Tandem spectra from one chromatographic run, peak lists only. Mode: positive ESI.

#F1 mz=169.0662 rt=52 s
mass/charge	relative abundance [%]
70.014	100
169.066	74
98.016	25
96.036	23
71.994	22
134.023	15
141.067	12
154.039	10
152.038	9
167.051	8

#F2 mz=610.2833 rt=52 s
mass/charge	relative abundance [%]
286.122	100
610.285	87
155.048	63
127.049	56
456.203	28
189.059	25
422.195	23
553.259	22
325.136	22
268.111	21

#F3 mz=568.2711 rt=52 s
mass/charge	relative abundance [%]
127.048	100
155.048	89
568.273	78
286.122	63
244.108	54
414.190	36
189.059	32
511.247	25
268.110	17
226.096	13

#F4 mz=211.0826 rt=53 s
mass/charge	relative abundance [%]
211.082	100
114.014	80
98.016	76
120.040	44
84.033	38
110.029	31
86.013	27
70.013	24
103.012	15
136.039	9

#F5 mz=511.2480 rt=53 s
mass/charge	relative abundance [%]
127.048	100
155.048	88
511.252	57
187.080	45
136.025	39
357.166	33
268.086	24
454.222	23
268.108	19
244.107	17

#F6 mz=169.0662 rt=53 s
mass/charge	relative abundance [%]
70.014	100
169.066	78
96.037	29
98.016	25
134.023	22
71.993	15
152.037	12
141.066	12
154.039	9
130.027	8

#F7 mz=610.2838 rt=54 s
mass/charge	relative abundance [%]
286.122	100
610.285	92
155.048	64
127.048	62
189.059	28
456.203	28
325.136	24
553.260	23
422.194	21
268.110	20

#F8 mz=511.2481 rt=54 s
mass/charge	relative abundance [%]
127.048	100
155.048	79
511.251	58
187.079	45
357.166	34
454.223	20
268.111	18
244.108	17
325.136	16
136.025	16

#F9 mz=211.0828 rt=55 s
mass/charge	relative abundance [%]
211.083	100
114.014	89
120.041	77
98.016	71
84.034	55
110.030	48
70.014	38
86.014	27
129.064	20
136.040	20

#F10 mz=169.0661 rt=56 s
mass/charge	relative abundance [%]
70.014	100
169.066	85
98.016	56
134.023	28
96.036	26
71.993	21
141.066	20
154.041	9
130.025	7
152.037	6

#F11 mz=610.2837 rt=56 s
mass/charge	relative abundance [%]
286.122	100
610.285	78
155.048	63
127.048	62
456.202	26
189.059	26
553.260	22
325.137	20
268.111	20
422.196	19

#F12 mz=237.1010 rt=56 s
mass/charge	relative abundance [%]
120.041	100
103.011	16
110.030	14
98.931	13
116.946	11
84.033	9
134.960	8
121.045	8
150.935	6
152.974	5

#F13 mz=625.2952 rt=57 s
mass/charge	relative abundance [%]
622.029	100
623.031	31
625.296	18
127.049	14
155.048	14
540.003	12
301.135	11
471.215	9
568.272	6
477.983	5

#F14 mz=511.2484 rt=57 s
mass/charge	relative abundance [%]
127.048	100
155.049	80
187.080	49
511.253	47
357.166	37
454.223	24
268.111	20
325.137	15
70.014	13
244.109	13

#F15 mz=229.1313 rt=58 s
mass/charge	relative abundance [%]
70.014	100
181.067	30
84.033	21
110.029	18
83.997	16
125.033	14
183.084	12
86.050	11
175.088	10
129.065	9

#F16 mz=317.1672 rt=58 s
mass/charge	relative abundance [%]
86.049	100
143.083	88
129.065	24
72.030	23
185.136	21
149.025	20
120.041	19
84.033	16
110.030	14
139.051	14

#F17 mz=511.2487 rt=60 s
mass/charge	relative abundance [%]
127.049	100
155.049	90
511.253	50
187.080	46
357.166	41
454.223	27
268.112	21
325.137	18
244.108	16
70.014	14

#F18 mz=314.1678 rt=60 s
mass/charge	relative abundance [%]
139.051	100
167.051	90
197.077	69
209.067	64
143.083	58
86.049	50
129.065	46
194.973	43
149.026	37
84.033	37

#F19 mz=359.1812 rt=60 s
mass/charge	relative abundance [%]
189.059	100
127.049	32
143.083	30
86.013	29
155.049	18
86.049	18
70.014	14
110.030	8
130.013	7
190.063	7

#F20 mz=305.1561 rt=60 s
mass/charge	relative abundance [%]
110.030	100
129.065	59
116.030	35
251.129	28
84.034	26
229.131	22
166.031	22
70.014	20
156.044	19
127.049	19

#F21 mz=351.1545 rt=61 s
mass/charge	relative abundance [%]
120.041	100
130.013	51
177.073	31
147.042	26
83.997	11
121.045	8
131.015	5
129.065	4
178.076	3
110.030	3

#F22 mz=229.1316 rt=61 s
mass/charge	relative abundance [%]
70.014	100
86.049	61
181.068	38
110.030	28
83.996	19
84.033	18
129.064	14
175.088	11
125.034	10
209.069	9

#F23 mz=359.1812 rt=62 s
mass/charge	relative abundance [%]
189.059	100
86.013	32
143.083	24
127.049	19
86.050	18
155.049	13
129.065	10
190.063	7
70.014	7
130.012	5

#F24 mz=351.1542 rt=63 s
mass/charge	relative abundance [%]
120.041	100
130.012	47
177.073	31
147.042	24
83.997	10
121.045	8
131.016	4
178.076	3
129.065	3
101.027	3

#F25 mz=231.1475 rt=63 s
mass/charge	relative abundance [%]
86.050	100
70.014	20
84.033	11
150.935	10
110.030	9
120.042	8
69.018	6
148.939	5
129.066	5
87.054	4

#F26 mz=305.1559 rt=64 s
mass/charge	relative abundance [%]
110.030	100
129.065	57
116.031	37
84.033	30
166.030	30
251.130	28
159.060	20
235.098	20
70.014	18
223.132	17

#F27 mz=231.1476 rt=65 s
mass/charge	relative abundance [%]
86.049	100
70.014	13
69.018	11
150.935	9
84.034	8
87.053	6
110.028	5
120.041	5
132.921	4
168.947	3

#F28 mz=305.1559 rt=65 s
mass/charge	relative abundance [%]
110.030	100
129.064	58
116.030	44
84.033	31
166.030	29
251.130	29
235.098	20
159.059	17
223.132	17
70.014	16

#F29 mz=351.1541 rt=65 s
mass/charge	relative abundance [%]
120.041	100
130.012	50
177.073	30
147.042	23
83.997	9
121.045	8
129.064	7
110.029	4
84.033	4
178.075	3

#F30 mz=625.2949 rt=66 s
mass/charge	relative abundance [%]
622.029	100
623.033	26
625.296	13
540.004	12
155.049	12
127.049	11
301.135	8
471.215	7
477.983	5
558.015	4

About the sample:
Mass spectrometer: impact HD
Run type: medium control
Medium: DSMZ medium 1
Extract: methanol
Setting: growth temperature 28 C
Title: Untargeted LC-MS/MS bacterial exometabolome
